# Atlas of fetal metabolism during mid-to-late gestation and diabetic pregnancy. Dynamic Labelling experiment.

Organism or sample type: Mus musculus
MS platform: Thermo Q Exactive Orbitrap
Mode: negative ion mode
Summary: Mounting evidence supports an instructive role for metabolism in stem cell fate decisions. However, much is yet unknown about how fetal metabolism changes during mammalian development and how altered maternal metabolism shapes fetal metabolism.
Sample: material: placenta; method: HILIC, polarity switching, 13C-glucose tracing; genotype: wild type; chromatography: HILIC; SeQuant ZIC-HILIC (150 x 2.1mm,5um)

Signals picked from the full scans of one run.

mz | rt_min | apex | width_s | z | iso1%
431.1333 | 1.98 | 2.0e5 | 13 | - | -
159.1012 | 1.98 | 6.6e4 | 16 | - | -
417.1783 | 1.98 | 5.8e4 | 16 | - | -
107.0349 | 1.98 | 5.5e4 | 55 | - | -
171.1013 | 2.04 | 2.4e5 | 19 | - | -
194.1174 | 2.04 | 2.3e5 | 10 | - | -
381.2029 | 2.04 | 1.4e5 | 16 | - | -
136.0389 | 2.04 | 8.5e4 | 13 | - | -
137.9391 | 2.04 | 4.2e4 | 252 | - | -
134.0597 | 2.10 | 1.4e5 | 10 | - | -
197.1535 | 2.10 | 1.3e5 | 13 | - | -
138.0546 | 2.10 | 1.1e5 | 16 | - | -
226.1074 | 2.10 | 9.2e4 | 13 | - | -
483.1147 | 2.10 | 8.2e4 | 17 | - | -
187.0836 | 2.10 | 7.6e4 | 13 | - | -
183.1013 | 2.10 | 6.7e4 | 22 | - | -
149.0594 | 2.10 | 5.9e4 | 23 | - | -
187.0963 | 2.10 | 5.9e4 | 17 | - | -
215.0914 | 2.10 | 5.8e4 | 10 | - | -
199.0964 | 2.10 | 5.5e4 | 20 | - | -
142.0859 | 2.10 | 5.1e4 | 23 | - | -
239.0589 | 2.10 | 3.5e4 | 10 | - | -
139.0750 | 2.10 | 2.1e4 | 33 | - | -
215.1390 | 2.15 | 2.1e5 | 10 | - | -
236.0918 | 2.15 | 1.9e5 | 10 | - | -
216.1230 | 2.15 | 1.6e5 | 10 | - | -
293.1498 | 2.15 | 1.3e5 | 10 | - | -
327.1340 | 2.15 | 1.2e5 | 10 | - | -
199.1440 | 2.15 | 1.0e5 | 10 | - | -
206.0811 | 2.15 | 9.5e4 | 10 | - | -
184.0967 | 2.15 | 6.5e4 | 14 | - | -
137.0229 | 2.15 | 6.3e4 | 20 | - | -
204.0653 | 2.15 | 6.1e4 | 10 | - | -
170.0808 | 2.15 | 5.8e4 | 23 | - | -
199.0600 | 2.15 | 5.7e4 | 23 | - | -
181.1333 | 2.15 | 5.3e4 | 10 | - | -
243.0864 | 2.15 | 2.9e4 | 104 | - | -
178.0530 | 2.15 | 2.7e4 | 14 | - | -
93.0331 | 2.20 | 1.9e5 | 13 | - | -
224.0119 | 2.20 | 7.0e4 | 23 | - | -
201.1122 | 2.20 | 5.0e4 | 58 | - | -
166.0595 | 2.20 | 4.2e4 | 29 | - | -
246.0563 | 2.26 | 1.6e5 | 33 | - | -
377.1409 | 2.26 | 1.1e5 | 148 | - | -
196.0638 | 2.26 | 8.6e4 | 39 | - | -
355.0966 | 2.26 | 7.5e4 | 139 | - | -
248.0533 | 2.26 | 5.7e4 | 33 | - | -
167.0524 | 2.26 | 3.2e4 | 16 | - | -
166.0455 | 2.26 | 3.1e4 | 45 | - | -
290.0284 | 2.26 | 2.8e4 | 91 | - | -
103.0386 | 2.26 | 2.5e4 | 26 | - | -
227.0556 | 2.26 | 2.4e4 | 23 | - | -
99.9244 | 2.26 | 2.0e4 | 113 | - | -
184.1078 | 2.26 | 1.9e4 | 110 | - | -
296.1131 | 2.26 | 1.6e4 | 26 | - | -
115.0386 | 2.31 | 1.6e5 | 26 | - | -
208.9334 | 2.31 | 1.2e5 | 26 | - | -
210.9305 | 2.31 | 5.1e4 | 26 | - | -
166.0602 | 2.31 | 3.7e4 | 155 | - | -
448.3630 | 2.31 | 1.9e4 | 16 | - | -
380.1849 | 2.31 | 1.8e4 | 65 | - | -
312.9074 | 2.31 | 1.7e4 | 16 | - | -
288.9084 | 2.31 | 1.4e4 | 20 | - | -
377.9817 | 2.31 | 1.3e4 | 62 | - | -
141.9223 | 2.31 | 1.1e4 | 16 | - | -
232.9236 | 2.37 | 9.4e4 | 90 | - | -
194.0481 | 2.37 | 6.9e4 | 26 | - | -
126.0004 | 2.37 | 4.1e4 | 29 | - | -
241.0716 | 2.37 | 3.3e4 | 33 | - | -
286.9112 | 2.37 | 3.1e4 | 23 | - | -
395.0886 | 2.37 | 1.7e4 | 78 | - | -
250.0358 | 2.37 | 1.7e4 | 135 | - | -
255.0390 | 2.37 | 1.4e4 | 62 | - | -
117.9273 | 2.37 | 1.4e4 | 74 | - | -
233.9232 | 2.37 | 1.3e4 | 23 | - | -
128.0161 | 2.37 | 1.1e4 | 20 | - | -
296.0645 | 2.42 | 4.2e4 | 20 | - | -
420.3318 | 2.42 | 3.5e4 | 20 | - | -
208.0600 | 2.42 | 2.5e4 | 33 | - | -
195.9048 | 2.42 | 2.1e4 | 91 | - | -
83.9899 | 2.42 | 1.9e4 | 16 | - | -
183.0320 | 2.42 | 1.8e4 | 13 | - | -
116.0702 | 2.42 | 1.3e4 | 32 | - | -
109.0281 | 2.48 | 1.9e5 | 13 | - | -
108.0203 | 2.48 | 3.0e4 | 174 | - | -
410.0407 | 2.48 | 2.6e4 | 135 | - | -
261.0543 | 2.48 | 2.1e4 | 36 | - | -
121.0320 | 2.48 | 1.8e4 | 19 | - | -
110.0345 | 2.48 | 1.5e4 | 20 | - | -
150.0657 | 2.48 | 1.4e4 | 26 | - | -
296.0814 | 2.48 | 1.3e4 | 13 | - | -
215.0461 | 2.53 | 1.2e5 | 145 | - | -
188.0341 | 2.53 | 6.2e4 | 32 | - | -
144.0440 | 2.53 | 5.8e4 | 32 | - | -
121.0235 | 2.53 | 3.3e4 | 19 | - | -
127.0498 | 2.53 | 2.1e4 | 123 | - | -
279.9058 | 2.53 | 1.8e4 | 125 | - | -
235.1327 | 2.53 | 1.7e4 | 110 | - | -
121.0340 | 2.53 | 1.6e4 | 16 | - | -
166.0625 | 2.53 | 1.6e4 | 103 | - | -
